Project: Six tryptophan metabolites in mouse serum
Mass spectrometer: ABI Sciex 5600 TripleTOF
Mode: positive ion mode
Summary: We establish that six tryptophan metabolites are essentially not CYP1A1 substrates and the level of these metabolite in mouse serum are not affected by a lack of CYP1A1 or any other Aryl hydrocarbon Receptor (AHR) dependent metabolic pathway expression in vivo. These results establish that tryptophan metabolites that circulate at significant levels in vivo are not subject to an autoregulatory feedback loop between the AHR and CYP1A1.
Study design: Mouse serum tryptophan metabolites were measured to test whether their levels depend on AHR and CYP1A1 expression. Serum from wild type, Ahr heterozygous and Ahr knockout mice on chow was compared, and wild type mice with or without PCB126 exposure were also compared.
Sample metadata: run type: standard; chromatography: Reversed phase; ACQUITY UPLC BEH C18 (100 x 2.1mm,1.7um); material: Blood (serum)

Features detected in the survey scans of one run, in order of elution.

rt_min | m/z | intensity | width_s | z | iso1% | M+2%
18.95 | 846.5969 | 6.0e2 | 18 | - | - | -
18.95 | 433.2696 | 5.6e2 | 31 | - | - | -
18.95 | 847.6079 | 5.4e2 | 34 | - | - | -
18.95 | 767.5447 | 5.0e2 | 13 | - | - | -
18.95 | 487.3617 | 4.8e2 | 31 | - | - | -
18.95 | 417.7885 | 4.0e2 | 23 | - | - | -
18.95 | 972.4975 | 3.7e2 | 28 | - | - | -
18.95 | 366.1388 | 3.4e2 | 23 | - | - | -
18.99 | 861.6120 | 8.1e2 | 10 | - | - | -
18.99 | 718.5428 | 7.4e2 | 54 | - | - | -
18.99 | 804.5883 | 6.0e2 | 23 | - | - | -
18.99 | 397.8312 | 5.2e2 | 18 | - | - | -
18.99 | 400.7698 | 5.0e2 | 31 | - | - | -
18.99 | 363.1631 | 4.0e2 | 18 | - | - | -
18.99 | 920.2069 | 3.6e2 | 36 | - | - | -
19.04 | 748.5784 | 7.2e2 | 16 | - | - | -
19.04 | 829.5719 | 6.8e2 | 36 | - | - | -
19.04 | 925.7033 | 6.5e2 | 73 | 1 | 56 | -
19.04 | 729.5611 | 6.1e2 | 23 | - | - | -
19.04 | 661.5343 | 5.6e2 | 16 | - | - | -
19.04 | 433.2649 | 5.1e2 | 26 | - | - | -
19.04 | 807.6378 | 5.1e2 | 18 | - | - | -
19.04 | 419.7852 | 4.4e2 | 16 | - | - | -
19.04 | 872.6534 | 4.3e2 | 23 | - | - | -
19.04 | 845.6095 | 3.9e2 | 21 | - | - | -
19.08 | 809.0775 | 8.4e2 | 16 | - | - | -
19.08 | 371.3152 | 6.7e2 | 67 | - | - | -
19.08 | 892.5436 | 6.6e2 | 23 | - | - | -
19.08 | 791.6039 | 6.4e2 | 10 | - | - | -
19.08 | 800.5599 | 6.0e2 | 21 | - | - | -
19.08 | 891.5379 | 4.3e2 | 18 | - | - | -
19.08 | 877.5185 | 4.3e2 | 18 | - | - | -
19.08 | 773.5832 | 3.9e2 | 23 | - | - | -
19.08 | 607.5617 | 3.0e2 | 28 | - | - | -
19.08 | 702.5455 | 2.6e2 | 23 | - | - | -
19.12 | 805.5751 | 8.3e2 | 28 | - | - | -
19.12 | 848.5552 | 7.4e2 | 8 | - | - | -
19.12 | 759.5658 | 6.4e2 | 13 | - | - | -
19.12 | 421.7607 | 5.5e2 | 10 | - | - | -
19.12 | 407.2564 | 3.8e2 | 18 | - | - | -
19.12 | 419.3126 | 2.8e2 | 23 | - | - | -
19.17 | 443.3337 | 4.5e2 | 13 | - | - | -
19.17 | 909.5419 | 3.5e2 | 10 | - | - | -
19.25 | 335.1258 | 4.7e2 | 31 | - | - | -
19.25 | 432.2410 | 3.5e2 | 8 | - | - | -
19.25 | 173.0780 | 2.1e2 | 23 | - | - | -
19.30 | 103.9554 | 2.2e2 | 23 | - | - | -
19.30 | 55.0075 | 2.1e2 | 41 | - | - | -
19.30 | 144.9815 | 1.9e2 | 18 | - | - | -
19.30 | 441.2637 | 1.7e2 | 8 | - | - | -
19.30 | 181.0839 | 9.2e1 | 16 | - | - | -
19.34 | 158.0022 | 1.5e2 | 16 | - | - | -
19.34 | 135.9258 | 1.0e2 | 18 | - | - | -
19.34 | 116.0702 | 9.9e1 | 16 | - | - | -
19.34 | 245.0787 | 6.9e1 | 13 | - | - | -
19.38 | 284.9100 | 9.6e1 | 18 | - | - | -
19.38 | 275.1612 | 7.6e1 | 13 | - | - | -
19.38 | 371.1006 | 6.9e1 | 16 | - | - | -
19.38 | 197.9157 | 6.7e1 | 13 | - | - | -
19.43 | 243.8845 | 3.2e2 | 36 | - | - | -
19.43 | 61.0395 | 2.0e2 | 28 | - | - | -
19.43 | 239.0874 | 1.6e2 | 31 | - | - | -
19.43 | 245.8821 | 1.6e2 | 16 | - | - | -
19.43 | 156.8896 | 6.0e1 | 16 | - | - | -
19.43 | 125.0902 | 4.6e1 | 10 | - | - | -
19.47 | 353.8327 | 3.2e2 | 13 | 1 | 31 | -
19.47 | 312.8067 | 2.8e2 | 13 | - | - | -
19.47 | 290.8587 | 2.8e2 | 21 | - | - | -
19.47 | 254.9101 | 1.5e2 | 10 | - | - | -
19.47 | 185.1143 | 1.3e2 | 26 | - | - | -
19.47 | 240.8876 | 1.0e2 | 16 | - | - | -
19.47 | 355.1095 | 8.7e1 | 16 | - | - | -
19.47 | 114.0907 | 4.9e1 | 10 | - | - | -
19.51 | 212.8810 | 6.7e2 | 18 | - | - | -
19.51 | 253.9080 | 4.1e2 | 23 | - | - | -
19.51 | 331.8848 | 3.7e2 | 16 | - | - | -
19.51 | 429.7338 | 2.6e2 | 21 | - | - | -
19.51 | 313.8128 | 2.3e2 | 23 | - | - | -
19.51 | 286.8816 | 1.3e2 | 21 | - | - | -
19.51 | 341.8083 | 1.1e2 | 16 | - | - | -
19.51 | 365.7857 | 9.8e1 | 10 | - | - | -
19.51 | 315.8148 | 9.0e1 | 13 | - | - | -
19.51 | 196.8862 | 8.4e1 | 10 | - | - | -
19.56 | 213.8879 | 4.5e2 | 31 | - | - | -
19.56 | 360.8045 | 2.9e2 | 26 | - | - | -
19.56 | 245.8554 | 2.2e2 | 23 | - | - | -
19.56 | 403.8074 | 1.3e2 | 13 | - | - | -
19.56 | 402.8069 | 1.2e2 | 21 | - | - | -
19.56 | 189.8638 | 1.1e2 | 13 | - | - | -
19.60 | 239.8886 | 2.7e2 | 16 | - | - | -
19.60 | 286.8299 | 2.3e2 | 13 | - | - | -
19.60 | 225.9123 | 2.0e2 | 28 | - | - | -
19.60 | 150.9294 | 1.9e2 | 21 | - | - | -
19.60 | 282.9105 | 1.3e2 | 16 | - | - | -
19.64 | 415.7539 | 3.1e2 | 10 | - | - | -
19.64 | 359.8150 | 2.5e2 | 23 | - | - | -
19.64 | 214.8900 | 1.9e2 | 21 | - | - | -
19.64 | 368.8402 | 1.8e2 | 23 | - | - | -
19.64 | 140.9902 | 1.7e2 | 18 | - | - | -
19.64 | 331.8133 | 1.3e2 | 16 | - | - | -
19.64 | 498.6867 | 1.2e2 | 16 | - | - | -
19.64 | 603.6083 | 1.2e2 | 16 | - | - | -
19.68 | 433.7234 | 2.1e2 | 21 | - | - | -
19.68 | 274.8567 | 1.6e2 | 21 | - | - | -
19.68 | 574.6829 | 1.2e2 | 16 | - | - | -
19.68 | 69.9341 | 1.1e2 | 16 | - | - | -
19.73 | 508.7130 | 1.9e2 | 18 | - | - | -
19.73 | 280.8671 | 1.8e2 | 13 | - | - | -
19.73 | 470.6828 | 1.7e2 | 16 | - | - | -
19.73 | 137.9875 | 1.7e2 | 13 | - | - | -
19.73 | 184.9609 | 1.6e2 | 13 | - | - | -
19.73 | 442.7547 | 1.5e2 | 18 | - | - | -
19.77 | 496.7110 | 4.0e2 | 21 | - | - | -
19.77 | 454.7834 | 3.8e2 | 18 | - | - | -
